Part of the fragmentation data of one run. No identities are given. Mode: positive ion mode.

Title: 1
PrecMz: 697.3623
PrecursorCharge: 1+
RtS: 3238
masses: [323.2911,680.3801,339.9954,641.5309,679.6987,305.2818,678.7656,311.2819,573.6144,529.4452,585.4691,473.3472,599.5814]
heights: [100,82,29,24,23,19,8,6,5,4,2,2,2]

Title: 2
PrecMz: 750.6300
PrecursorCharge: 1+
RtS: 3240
masses: [184.0730,185.0767,186.0774]
heights: [100,26,10]

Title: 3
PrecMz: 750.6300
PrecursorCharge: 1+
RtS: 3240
masses: [184.0212,364.2537,185.0068,390.2733,387.2984,392.2814,732.5676,186.0017,361.2214,626.6250,609.5258,359.2231,365.2436]
heights: [100,37,28,23,17,11,11,11,6,6,4,3,2]

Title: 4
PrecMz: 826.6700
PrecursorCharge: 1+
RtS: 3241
masses: [184.0214,627.5799,185.0167,685.6856,767.5878,808.6977]
heights: [100,34,10,6,4,2]

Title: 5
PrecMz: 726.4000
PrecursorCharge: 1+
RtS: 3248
masses: [352.3552,709.2933,351.3542,334.3387,339.9957,364.2551,333.3315,363.2830,365.2657,341.0140,585.6048,666.5727,667.5146,683.5445]
heights: [100,87,39,27,23,21,10,8,8,7,5,5,4,4]

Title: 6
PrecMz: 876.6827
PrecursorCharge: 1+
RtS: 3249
masses: [184.0141,735.6896,577.5716,603.5314,691.7745,858.5845,745.7164,859.8043,693.6055,592.5493,734.7587,605.6732,184.8868]
heights: [100,26,13,6,4,4,3,3,3,2,2,2,2]

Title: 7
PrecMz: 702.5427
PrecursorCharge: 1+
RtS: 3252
masses: [364.2301,339.2766,684.5967,364.9384,392.3018,390.2675]
heights: [100,28,17,5,4,3]

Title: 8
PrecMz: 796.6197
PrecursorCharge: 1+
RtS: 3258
masses: [183.9988,737.5770,655.6031,736.6179,753.5740,615.6519,184.9840,613.6033,616.7258,614.6684,523.5817]
heights: [100,86,59,10,6,6,5,5,4,2,2]

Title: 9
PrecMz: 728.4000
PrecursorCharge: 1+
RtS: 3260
masses: [352.3480,711.4051,390.3374,710.7911,392.3505,351.3753,342.0587,354.3655,339.3753,669.5606,333.3694,340.0750,364.3691,587.6821]
heights: [100,86,50,47,35,27,22,15,14,10,8,8,7,6]

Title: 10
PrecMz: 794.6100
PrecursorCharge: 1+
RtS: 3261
masses: [184.0506,653.6263,613.6904,735.6124,614.6917,406.3392,264.2763,265.2500,631.7161,612.6856,389.3328,615.7095,632.6890,776.6752]
heights: [100,84,67,38,36,30,28,19,18,12,11,10,9,6]

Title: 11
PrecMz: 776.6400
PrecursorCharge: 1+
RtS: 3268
masses: [184.0491,392.2994,185.0339,635.6357,385.2719,652.6940,758.6212,186.0153,390.2813,733.6083,591.5737,387.2729]
heights: [100,39,22,15,15,9,9,7,7,4,3,2]

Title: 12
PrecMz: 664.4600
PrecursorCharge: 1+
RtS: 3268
masses: [496.2681,552.3308,495.2648,608.3928,440.2065,551.3273,439.2023,184.0731,664.4532,607.3917,646.6146]
heights: [100,57,40,19,14,13,8,5,5,3,3]

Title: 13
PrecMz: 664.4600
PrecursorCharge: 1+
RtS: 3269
masses: [608.4658,552.4081,607.4882,646.6646,551.3838,629.6208]
heights: [100,15,12,4,4,2]

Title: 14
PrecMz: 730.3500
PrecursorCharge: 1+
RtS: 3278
masses: [392.3063,339.2859,712.6344,364.2658,367.3128,184.0267]
heights: [100,25,17,10,3,2]

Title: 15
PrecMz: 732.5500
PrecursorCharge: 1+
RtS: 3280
masses: [184.0403,591.5903,393.2818,392.2809,394.2965,714.6183,340.2764,339.2835,341.2604,365.2659]
heights: [100,39,17,11,10,5,4,3,2,2]

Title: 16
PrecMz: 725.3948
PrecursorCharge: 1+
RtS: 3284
masses: [351.3320,708.3971,333.3260,340.0209,707.5686]
heights: [100,42,24,18,6]

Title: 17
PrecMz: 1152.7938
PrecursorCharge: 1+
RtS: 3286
masses: [1134.8273,648.6927,972.7964,990.7531,810.8167,630.7643,666.6614,1135.8435,828.6582]
heights: [100,26,15,7,5,4,3,3,2]

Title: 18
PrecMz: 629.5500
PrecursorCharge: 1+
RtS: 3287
masses: [611.6293,341.2885,610.6475,262.2284,342.3065,263.2189,264.2464,345.2675,343.3013,599.7236,468.4532,598.6320,384.3229,265.2593]
heights: [100,76,62,61,35,24,22,17,17,12,11,9,9,8]

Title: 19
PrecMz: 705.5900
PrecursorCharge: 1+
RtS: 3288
masses: [184.0228,579.3848,687.6063,393.2924,392.2741,185.0172,564.5916,365.3087,364.2545]
heights: [100,11,11,9,8,4,3,3,3]

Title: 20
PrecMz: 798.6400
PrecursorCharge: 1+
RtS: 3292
masses: [184.0044,738.6589,739.6229,657.6159,755.5651,613.5873,184.9528,459.2432,460.2471,763.5136,780.5968,656.7098,798.6448,754.5610]
heights: [100,89,82,40,12,8,7,5,5,4,3,3,3,3]

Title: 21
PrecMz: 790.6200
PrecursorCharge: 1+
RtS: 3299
masses: [184.0410,605.5783,185.0253,649.5721,186.0256,731.5772,747.6093,606.3288]
heights: [100,57,15,9,4,2,2,2]

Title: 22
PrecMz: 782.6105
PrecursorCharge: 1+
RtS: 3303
masses: [392.2951,420.3232,723.5134,391.3290,641.6106,764.6567,184.0116,363.2859,599.5351,602.6054,421.3397,393.3091,620.6454,390.2986]
heights: [100,89,68,40,30,25,24,22,13,8,5,5,3,3]

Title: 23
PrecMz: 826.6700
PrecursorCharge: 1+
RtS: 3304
masses: [685.6592,184.0074,627.5823,684.6877,683.6483,184.9514,767.5994]
heights: [100,40,25,8,3,2,2]

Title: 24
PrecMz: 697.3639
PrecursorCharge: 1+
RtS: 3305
masses: [323.3061,680.1810,339.9958,641.4860,305.2848,678.8378,311.2849,599.6119,573.6062,623.5419,312.3120,681.1048]
heights: [100,93,22,16,15,7,7,6,5,3,2,2]

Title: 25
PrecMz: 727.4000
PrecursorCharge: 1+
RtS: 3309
masses: [710.3228,351.3359,353.4311,352.3618,342.0813,333.3027,668.5414,335.3541,364.3470,365.2788,341.0644,340.0386,629.7471,366.2574]
heights: [100,91,70,44,23,22,14,14,14,8,6,6,5,5]

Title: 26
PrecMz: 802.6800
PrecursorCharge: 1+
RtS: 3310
masses: [640.6586,184.0063,661.6677,641.3699,759.5773,184.9934,784.6595]
heights: [100,17,15,4,3,2,2]

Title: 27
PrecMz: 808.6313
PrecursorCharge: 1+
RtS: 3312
masses: [392.2802,417.3292,749.5571,667.6342,790.6395,184.0312,628.6321,646.6216,446.3329,625.5660,421.3339,294.2916,420.3212]
heights: [100,49,22,22,16,16,15,7,7,5,4,4,3]

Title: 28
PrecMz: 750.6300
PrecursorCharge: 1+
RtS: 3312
masses: [184.0731,185.0769,186.0775,371.0467,372.0490]
heights: [100,24,11,7,2]

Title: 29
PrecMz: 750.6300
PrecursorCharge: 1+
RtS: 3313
masses: [364.2651,390.2898,184.0360,387.2959,392.3058,732.5748,609.5989,361.2776,185.0150,371.0349,359.2339,626.6411,365.3107,372.0521]
heights: [100,65,52,46,32,32,20,17,15,14,11,10,6,5]

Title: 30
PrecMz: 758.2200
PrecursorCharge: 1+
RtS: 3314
masses: [299.0611,184.0730,359.0276,281.0504,149.0445,415.0354,341.0168,355.0691,221.0839,225.0425,344.9756,239.0943,167.0551,285.0092]
heights: [100,88,72,57,49,39,34,33,26,26,21,18,16,14]

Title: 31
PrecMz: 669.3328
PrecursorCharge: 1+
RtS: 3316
masses: [613.4859,650.6681,295.2394,651.6691,652.3071,339.9493,311.2728,283.3079,612.5437,385.1968,545.5615,557.4014,660.8779,544.5837]
heights: [100,76,66,55,48,18,15,13,9,7,7,7,5,4]

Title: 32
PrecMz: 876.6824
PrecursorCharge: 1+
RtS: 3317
masses: [735.7455,184.0166,577.5643,603.5472,691.6660,859.8408,808.7587,745.7111,858.6307,794.6735,575.5529,817.7211,592.5524,605.6677]
heights: [100,77,31,17,10,9,5,4,4,4,3,3,3,3]

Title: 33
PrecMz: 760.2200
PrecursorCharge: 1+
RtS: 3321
masses: [184.0304,505.1299,281.0496,504.1715,283.0464,431.0964,282.0452,503.1055,429.1105,430.1054,341.0398,355.0716,343.0346,184.8547]
heights: [100,26,24,14,12,11,11,11,9,6,4,3,3,3]

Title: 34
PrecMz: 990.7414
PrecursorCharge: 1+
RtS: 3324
masses: [972.8664,648.8317,973.8803,666.7895,980.3470,965.1845,854.7556,870.8554,810.7651,440.1802,691.9218,767.7614,811.6002,778.8571]
heights: [100,34,32,25,24,15,14,13,13,11,10,9,9,9]

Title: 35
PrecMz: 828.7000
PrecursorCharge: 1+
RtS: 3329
masses: [184.0120,666.7041,810.7357,184.9980,629.5939,687.7054,769.6016,785.6826,643.6482,628.6761,648.7590,686.7121]
heights: [100,67,25,17,15,14,5,4,3,2,2,2]

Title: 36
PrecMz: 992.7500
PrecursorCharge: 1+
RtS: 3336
masses: [856.6682,975.7773,668.7409,932.7072,974.7716,792.7477,963.8375,811.4943,650.7325,886.7141,630.4600,390.2523,652.3601,823.8531]
heights: [100,72,71,54,49,37,34,33,33,32,28,28,28,26]

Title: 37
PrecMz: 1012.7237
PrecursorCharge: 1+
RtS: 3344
masses: [850.7373,851.7397]
heights: [100,41]

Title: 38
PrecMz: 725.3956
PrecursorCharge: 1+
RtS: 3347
masses: [351.3494,708.4092,333.3380,339.9977,364.2399,365.2561,707.6691,362.2870,361.2719,666.5334]
heights: [100,47,23,18,17,13,13,5,4,4]

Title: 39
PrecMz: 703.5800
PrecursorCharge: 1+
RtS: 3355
masses: [184.0269,364.2596,365.2503,685.6076,340.2736,339.2779,184.9046]
heights: [100,46,39,26,12,10,2]

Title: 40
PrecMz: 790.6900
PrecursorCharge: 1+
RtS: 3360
masses: [184.0255,605.6085,184.9965,772.7224,649.6699]
heights: [100,27,16,8,3]

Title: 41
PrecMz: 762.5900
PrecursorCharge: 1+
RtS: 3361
masses: [184.0182,184.9857,577.5718,186.0277]
heights: [100,20,12,8]

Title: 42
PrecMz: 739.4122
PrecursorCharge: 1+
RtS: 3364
masses: [365.3529,722.4467,347.3518,339.9666,721.7390,603.5646,265.2042,379.2839,475.2948,378.3700,303.2181,614.7145,679.5424,615.6675]
heights: [100,37,31,18,11,7,6,4,3,3,3,2,2,2]

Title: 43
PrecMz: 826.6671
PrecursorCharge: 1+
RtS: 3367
masses: [184.0091,627.5842,685.6695,767.5809,766.6701,808.6040,641.6159,184.9341,684.7244,768.5086,504.3605,683.5922]
heights: [100,83,68,11,5,5,5,4,4,4,3,3]

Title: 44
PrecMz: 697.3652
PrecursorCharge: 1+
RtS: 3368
masses: [323.2995,680.2535,340.0784,305.2904,641.5165,678.9156,573.5785,311.3394,599.6154,312.3650,551.4785,411.2315]
heights: [100,100,25,20,18,16,9,9,8,3,2,2]

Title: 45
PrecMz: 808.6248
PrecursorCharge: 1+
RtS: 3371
masses: [184.0730,389.3043,322.3463,95.0855,146.9815,420.3228,121.1010,124.9997,93.0699,119.0853,109.1011,264.2684,107.0854,91.0542]
heights: [100,16,11,6,5,5,5,4,4,4,3,3,3,3]

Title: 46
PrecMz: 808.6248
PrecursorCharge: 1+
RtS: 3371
masses: [420.3151,389.2821,749.5640,790.6602,184.0099,667.6254,392.2806,628.6501,417.3468,625.5704,646.6411,446.3338]
heights: [100,35,20,15,12,11,9,6,5,4,2,2]

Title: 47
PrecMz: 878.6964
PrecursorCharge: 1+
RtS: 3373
masses: [184.0300,579.6084,737.7510,577.5834,605.6277,819.6548,761.7104,185.0845,747.7876,796.7546,742.6644,861.7192,592.5527,578.6058]
heights: [100,13,12,11,10,6,6,5,4,4,4,3,3,3]

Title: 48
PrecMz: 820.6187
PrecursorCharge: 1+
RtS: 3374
masses: [184.0257,549.4986,679.6718,761.6065,460.3779,802.7143,184.8829,803.5836,434.3104,635.7224,552.4616,760.6393,463.3231,547.6241]
heights: [100,14,10,10,8,8,6,5,5,5,4,4,3,3]

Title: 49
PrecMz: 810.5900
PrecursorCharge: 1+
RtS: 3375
masses: [751.5842,184.0293,669.6677,630.6717,421.3184,750.6157,648.6658,420.3350,625.5480,390.3145,627.5891,792.7079,422.3267,537.5173]
heights: [100,80,45,44,33,31,20,18,17,17,16,14,14,7]

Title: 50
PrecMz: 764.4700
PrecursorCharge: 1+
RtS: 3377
masses: [408.4113,184.0249,390.4054,747.4846,407.4245,640.6434,322.0011,623.5428,185.0085,389.3948,746.8614,186.0195,378.2793,322.9957]
heights: [100,60,43,33,32,22,22,18,16,14,8,7,7,6]

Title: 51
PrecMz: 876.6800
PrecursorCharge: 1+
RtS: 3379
masses: [184.0125,577.5151,735.7404,603.5511,817.7090,691.7558,859.8846,526.4127,745.7029,311.3543,693.6516,566.4911,858.6990,740.5720]
heights: [100,25,19,10,7,7,5,4,3,3,3,2,2,2]

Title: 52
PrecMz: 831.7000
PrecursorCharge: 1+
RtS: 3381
masses: [184.0271,813.7201,669.7009,185.0164,788.6451,772.6134,668.7502,787.6157,773.5876,705.5942,186.0257,690.6345]
heights: [100,36,24,7,6,5,5,4,4,3,2,2]

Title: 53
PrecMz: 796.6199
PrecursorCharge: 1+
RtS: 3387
masses: [184.0612,737.6195,655.6354,616.6891,634.6839,392.3417,523.5093,736.6407,778.7191,185.0545,753.6736,779.6232,613.6334,459.2913]
heights: [100,65,54,30,11,7,7,7,5,5,4,4,4,3]

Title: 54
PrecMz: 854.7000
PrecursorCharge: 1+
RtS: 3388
masses: [836.7370,184.0107,795.6566,794.6697,811.7117,674.6884,713.6707,655.6014,796.6063,184.9946,812.6183,837.6450,692.7379,671.7156]
heights: [100,88,79,62,27,20,19,18,16,14,12,11,7,4]

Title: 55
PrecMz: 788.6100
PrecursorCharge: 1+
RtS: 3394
masses: [184.0149,647.6296,603.5620,185.0098]
heights: [100,19,13,5]

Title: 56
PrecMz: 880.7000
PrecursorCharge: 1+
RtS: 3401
masses: [184.0073,863.5706,184.9952,185.9906,862.8632,739.7343,506.6014,579.5795,593.5619,793.5001,837.6961,607.5958,821.8987]
heights: [100,28,27,8,7,6,5,4,4,3,2,2,2]

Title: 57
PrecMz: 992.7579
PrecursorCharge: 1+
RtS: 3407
masses: [668.7121,830.8275,650.7595,856.7051,974.8643,975.8258,910.6603,907.6235,830.1609,691.6301]
heights: [100,24,10,7,6,6,3,3,3,2]

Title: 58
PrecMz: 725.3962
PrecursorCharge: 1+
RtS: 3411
masses: [351.3371,364.2696,708.4636,365.2835,707.8359,333.3301,340.0135,666.5596,669.5530,362.2936,361.2746,627.6210,682.6443,681.6927]
heights: [100,42,38,36,34,26,19,18,17,12,10,4,4,4]

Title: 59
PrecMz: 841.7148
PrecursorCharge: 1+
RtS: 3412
masses: [184.0454,823.7897,656.6459,717.6943,184.9005,781.6746,782.6631,700.7710,718.7626]
heights: [100,31,9,6,4,3,3,2,2]

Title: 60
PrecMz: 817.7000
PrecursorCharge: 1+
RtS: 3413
masses: [184.0062,655.6719,184.9783,799.7139,654.6866,632.6161,758.6508,798.7225,757.5552,185.9999,817.6893]
heights: [100,54,18,9,8,7,6,5,4,4,4]

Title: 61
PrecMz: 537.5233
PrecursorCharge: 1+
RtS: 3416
masses: [281.2179,225.1844,519.9796,297.2527,263.2507,155.0959,239.1509,141.0876,169.1283,127.0818,183.1543,113.0460,99.0716,504.0809]
heights: [100,40,37,31,24,22,17,17,16,12,9,8,8,8]

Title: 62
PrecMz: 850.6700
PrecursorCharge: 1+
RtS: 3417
masses: [850.6737,184.0732,146.9816,484.3233]
heights: [100,32,1,1]

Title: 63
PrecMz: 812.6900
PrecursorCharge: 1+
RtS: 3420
masses: [264.2682,265.2715,184.0731,266.2744,252.2682,253.2715,632.6247,282.2787,283.2820,207.9979,631.6208,634.6404,185.0768,254.2758]
heights: [100,87,81,21,20,16,12,8,7,6,5,5,4,4]

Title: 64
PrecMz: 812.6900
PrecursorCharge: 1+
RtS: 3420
masses: [631.7068,632.6693,649.6955,650.6606,630.7343,633.6811,648.7105,634.6912,619.7172,620.7018,264.2531,627.6246,265.2376,184.0324]
heights: [100,80,46,35,22,11,9,8,6,4,4,4,3,3]

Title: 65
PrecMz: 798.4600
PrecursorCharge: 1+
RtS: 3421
masses: [781.4576,424.4004,184.0049,423.4062,780.8212,739.5399,738.5867,657.6385,459.2231,636.7617,184.9514,755.5458,779.6455,617.6435]
heights: [100,68,37,22,16,15,13,10,8,5,4,4,4,3]

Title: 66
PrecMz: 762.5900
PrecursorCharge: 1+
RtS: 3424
masses: [184.0415,184.9942,577.5632,621.6552,186.0321]
heights: [100,20,13,10,7]

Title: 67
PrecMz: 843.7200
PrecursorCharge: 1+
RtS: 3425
masses: [184.0271,825.7789,185.0121,824.8134,186.0117,505.3539,718.6699,459.3032]
heights: [100,25,22,19,5,4,3,2]

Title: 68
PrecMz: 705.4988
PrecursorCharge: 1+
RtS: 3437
masses: [579.3583,453.2180,184.0730,705.4994,327.0774]
heights: [100,77,66,64,34]

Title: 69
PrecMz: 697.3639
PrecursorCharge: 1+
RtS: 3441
masses: [323.2958,680.1559,339.9836,305.2709,678.6951,411.4533,311.3272,641.4996,573.6339,599.5904,680.8330,312.2872]
heights: [100,99,20,20,17,8,8,5,5,3,3,2]

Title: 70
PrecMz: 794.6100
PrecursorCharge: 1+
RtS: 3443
masses: [183.9808,653.5746,735.5241,614.6965,523.5407,264.2054,632.6429,526.3049,184.8010,777.0102,549.4641,434.3687,751.5679,670.6237]
heights: [100,65,34,7,5,4,4,4,3,3,3,2,2,2]

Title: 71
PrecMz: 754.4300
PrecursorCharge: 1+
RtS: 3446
masses: [380.3758,737.4260,379.3826,362.3569,339.9857,736.6729,361.3381,392.2758,341.0220,695.5073,613.5721,393.2903,711.6389,735.5669]
heights: [100,43,35,33,17,12,11,10,6,6,5,5,3,3]

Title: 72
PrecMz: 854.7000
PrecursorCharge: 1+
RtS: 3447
masses: [184.0079,713.6862,184.9615,794.6442,795.6348]
heights: [100,17,8,4,3]

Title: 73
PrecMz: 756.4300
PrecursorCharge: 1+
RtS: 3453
masses: [380.3968,739.4711,362.3800,379.4686,382.3942,738.7932,697.6456,363.4156,342.1120,364.4165,392.3574,184.1075,390.3760,696.9803]
heights: [100,73,33,32,24,19,14,13,11,10,6,6,5,5]

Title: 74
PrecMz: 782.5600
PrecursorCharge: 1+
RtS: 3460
masses: [723.5397,184.0310,599.5526,641.6135,392.3078,420.3178,739.6003,602.6023,620.6810,391.3244,764.6012,724.5914,627.5774]
heights: [100,21,20,9,6,6,5,3,3,3,3,2,2]

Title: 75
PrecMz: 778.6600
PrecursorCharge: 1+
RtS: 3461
masses: [184.0732,654.6151,185.0769,186.0775,146.9817]
heights: [100,35,24,10,7]

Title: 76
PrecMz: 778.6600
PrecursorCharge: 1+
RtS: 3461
masses: [654.6537,183.9993,392.2864,387.2814,185.0033,760.6157,637.5980,185.9983,390.2633,778.6631,743.6339,418.2723,655.6498,393.3129]
heights: [100,78,70,30,19,15,13,6,6,5,5,4,4,4]

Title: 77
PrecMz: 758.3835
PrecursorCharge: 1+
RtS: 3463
masses: [184.0212,420.3178,392.2879,364.2576,740.6312,367.2984,339.2689,395.4283,698.6154,617.6986,390.3244,446.3900,503.1533,741.4893]
heights: [100,77,68,28,26,21,15,10,5,5,4,4,3,3]

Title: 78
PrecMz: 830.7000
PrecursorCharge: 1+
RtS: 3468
masses: [689.6793,668.7109,184.0081,688.6954,184.9947,771.5153,687.6889,787.6086,812.7404,645.7568]
heights: [100,55,52,11,10,9,7,6,5,3]

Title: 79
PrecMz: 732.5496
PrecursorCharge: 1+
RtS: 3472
masses: [183.9893,392.2570,591.5671,714.6031,341.2746,420.2965,364.2354,393.2595,394.2842,313.3162,369.2850]
heights: [100,42,14,11,11,11,8,5,3,2,2]

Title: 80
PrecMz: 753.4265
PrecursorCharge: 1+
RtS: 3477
masses: [379.3711,736.3286,361.3851,340.0039]
heights: [100,38,37,17]

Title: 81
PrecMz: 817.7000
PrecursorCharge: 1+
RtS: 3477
masses: [184.0368,185.0219,799.7590,798.7700,186.0308]
heights: [100,26,26,12,7]

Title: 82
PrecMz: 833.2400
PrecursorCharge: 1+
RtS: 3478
masses: [184.0729,285.0090,299.0610,149.0445,221.0839,355.0692,356.0695,281.0501,225.0423,239.0942,286.0085,359.0277,300.0616,91.0573]
heights: [100,57,52,50,45,45,31,31,28,26,25,23,21,19]

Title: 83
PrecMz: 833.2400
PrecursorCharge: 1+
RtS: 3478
masses: [355.0549,356.0659,281.0284,504.1182,282.0203,503.0811,184.0125,429.0832,266.9667,430.0800,670.7625,578.1365,816.3392,268.0313]
heights: [100,77,27,18,14,12,11,11,11,10,7,6,6,5]

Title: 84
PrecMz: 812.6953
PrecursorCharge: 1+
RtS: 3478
masses: [184.0731,264.2681,207.9977,341.3057,265.2711,185.0773,627.5337,605.5508,650.6472,120.9657,632.6275]
heights: [100,22,12,6,6,5,4,3,3,2,2]

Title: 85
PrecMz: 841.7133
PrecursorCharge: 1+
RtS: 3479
masses: [184.0224,823.7585,781.6516,656.6286,782.6368,759.4741,717.6372,780.6613,184.8009]
heights: [100,30,16,11,8,3,3,3,2]

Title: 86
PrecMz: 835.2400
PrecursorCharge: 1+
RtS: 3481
masses: [184.0731,356.0697,357.0667,355.0691,299.0612,221.0841,149.0446,358.0673,285.0091,300.0627,301.0576,281.0502,359.0276,239.0939]
heights: [100,24,22,22,16,14,14,12,12,11,8,7,7,7]

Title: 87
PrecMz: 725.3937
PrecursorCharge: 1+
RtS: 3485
masses: [364.2564,351.3268,365.2523,707.7556,666.6003,708.4501,362.2407,361.2396,333.4072,339.9866,627.5430,682.4847,681.6028,601.5641]
heights: [100,99,84,56,43,37,30,26,23,20,10,8,7,6]

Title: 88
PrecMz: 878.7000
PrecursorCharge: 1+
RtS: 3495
masses: [737.6801,184.0086,819.7026,577.6212,605.6285,738.2870,579.6477,592.5343,761.6638,747.6633,861.8167,695.7221]
heights: [100,79,5,4,4,3,3,3,2,2,2,2]

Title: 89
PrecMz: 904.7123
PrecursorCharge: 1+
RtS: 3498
masses: [183.9906,887.7737,845.6592,605.6124,763.7454,768.7258,592.6057,603.6937,631.7324,721.7491,309.2897,604.5212,577.4954,782.7449]
heights: [100,17,16,12,11,7,6,6,4,3,3,3,3,2]

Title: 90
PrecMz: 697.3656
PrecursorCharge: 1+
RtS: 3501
masses: [680.1379,323.2978,305.2874,339.9813,678.7538,311.2842,641.6010,599.5935,573.5705,411.3929]
heights: [100,99,18,18,13,13,10,7,6,2]

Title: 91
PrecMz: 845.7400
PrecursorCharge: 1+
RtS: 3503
masses: [184.0389,185.0037,827.7725,826.7938,186.0280,660.7476,785.6222,786.7174]
heights: [100,18,11,6,4,4,3,3]

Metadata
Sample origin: Homo sapiens
Instrument: LTQ Orbitrap Velos
Preparation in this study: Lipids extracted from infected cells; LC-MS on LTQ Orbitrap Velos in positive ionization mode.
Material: cells
Method: lipidomics, positive ionization, LTQ Orbitrap Velos
Time: 48 h post-infection
Dose: MOI 5
Strain: 2B4
Treatment: icSARS-CoV delta ORF6 mutant infection
Dataset: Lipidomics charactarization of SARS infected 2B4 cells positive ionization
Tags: proteomics
Repository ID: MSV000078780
